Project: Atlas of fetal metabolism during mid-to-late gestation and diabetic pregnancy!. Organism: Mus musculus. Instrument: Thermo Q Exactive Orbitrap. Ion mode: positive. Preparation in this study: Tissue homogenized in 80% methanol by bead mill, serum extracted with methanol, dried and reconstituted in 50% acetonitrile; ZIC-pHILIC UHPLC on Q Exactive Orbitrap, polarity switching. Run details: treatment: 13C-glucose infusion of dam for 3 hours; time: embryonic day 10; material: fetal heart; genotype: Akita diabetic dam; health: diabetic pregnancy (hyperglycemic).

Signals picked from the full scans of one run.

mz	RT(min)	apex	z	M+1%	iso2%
489.115	8.49	2.5e5	1	16	-
476.161	8.49	1.8e5	1	31	15
381.080	8.49	9.5e4	-	-	-
195.003	8.49	8.7e4	-	-	-
178.009	8.49	8.1e4	-	-	-
212.106	8.49	7.8e4	-	-	-
306.059	8.49	6.4e4	-	-	-
511.097	8.49	3.9e4	-	-	-
456.201	8.49	3.7e4	-	-	-
406.128	8.49	3.5e4	-	-	-
288.065	8.49	3.4e4	-	-	-
560.079	8.49	3.4e4	-	-	-
249.108	8.49	3.0e4	-	-	-
707.222	8.49	2.3e4	-	-	-
176.031	8.49	1.7e4	-	-	-
328.057	8.49	1.5e4	-	-	-
173.021	8.54	2.7e5	-	-	-
116.107	8.54	1.4e5	-	-	-
260.088	8.54	9.1e4	-	-	-
310.113	8.54	8.7e4	1	22	-
122.082	8.54	8.3e4	-	-	-
306.076	8.54	8.0e4	-	-	-
282.118	8.54	7.2e4	-	-	-
172.072	8.54	6.8e4	-	-	-
190.047	8.54	3.7e4	-	-	-
309.095	8.54	3.7e4	-	-	-
158.081	8.54	3.5e4	-	-	-
255.009	8.54	3.1e4	-	-	-
220.082	8.54	3.0e4	-	-	-
188.055	8.54	3.0e4	-	-	-
145.050	8.54	2.4e4	-	-	-
308.064	8.54	2.1e4	-	-	-
164.056	8.54	2.0e4	-	-	-
170.118	8.54	1.8e4	-	-	-
172.097	8.54	1.7e4	-	-	-
356.087	8.54	1.4e4	-	-	-
284.053	8.54	1.4e4	-	-	-
343.124	8.59	1.3e5	1	14	25
431.073	8.59	1.1e5	1	12	-
325.113	8.59	5.2e4	-	-	-
212.052	8.59	3.8e4	-	-	-
741.127	8.59	3.8e4	-	-	-
136.097	8.59	2.6e4	-	-	-
345.082	8.59	2.6e4	-	-	-
234.134	8.59	2.5e4	-	-	-
315.080	8.59	2.5e4	-	-	-
163.060	8.59	2.3e4	-	-	-
182.045	8.59	2.2e4	-	-	-
652.053	8.59	2.0e4	-	-	-
347.025	8.59	1.9e4	-	-	-
280.103	8.59	1.5e4	-	-	-
228.232	8.59	1.1e4	-	-	-
117.070	8.59	9.2e3	-	-	-
205.082	8.64	2.4e5	1	8	-
325.043	8.64	1.4e5	1	15	-
395.109	8.64	1.3e5	-	-	-
212.063	8.64	8.2e4	-	-	-
212.178	8.64	7.3e4	-	-	-
212.125	8.64	4.4e4	-	-	-
249.999	8.64	4.0e4	-	-	-
554.160	8.64	3.9e4	-	-	-
342.070	8.64	3.2e4	-	-	-
536.080	8.64	3.2e4	-	-	-
212.016	8.64	2.9e4	-	-	-
384.057	8.64	2.7e4	-	-	-
445.113	8.64	2.2e4	-	-	-
173.092	8.64	1.6e4	-	-	-
143.082	8.64	1.5e4	-	-	-
244.191	8.64	1.5e4	-	-	-
89.072	8.64	1.4e4	-	-	-
171.138	8.64	1.4e4	-	-	-
193.134	8.64	1.3e4	-	-	-
166.065	8.64	1.3e4	-	-	-
196.081	8.64	1.3e4	-	-	-
405.010	8.64	1.3e4	-	-	-
300.202	8.64	1.2e4	-	-	-
143.107	8.64	9.2e3	-	-	-
428.037	8.70	2.5e5	1	12	4
192.033	8.70	2.3e5	1	11	7
290.021	8.70	2.0e5	-	-	-
819.125	8.70	2.0e5	1	34	19
445.061	8.70	1.4e5	-	-	-
630.072	8.70	1.2e5	1	26	13
216.015	8.70	1.2e5	-	-	-
634.115	8.70	1.1e5	-	-	-
213.040	8.70	8.4e4	-	-	-
483.046	8.70	5.5e4	-	-	-
841.107	8.70	5.3e4	-	-	-
614.109	8.70	5.2e4	1	27	-
260.053	8.70	4.9e4	-	-	-
656.098	8.70	4.0e4	-	-	-
315.107	8.70	3.7e4	-	-	-
639.073	8.70	3.3e4	-	-	-
198.040	8.70	2.8e4	-	-	-
195.017	8.70	2.7e4	-	-	-
312.002	8.70	2.6e4	-	-	-
210.061	8.70	2.6e4	-	-	-
152.056	8.70	2.5e4	-	-	-
206.067	8.70	2.4e4	-	-	-
138.055	8.70	2.4e4	-	-	-
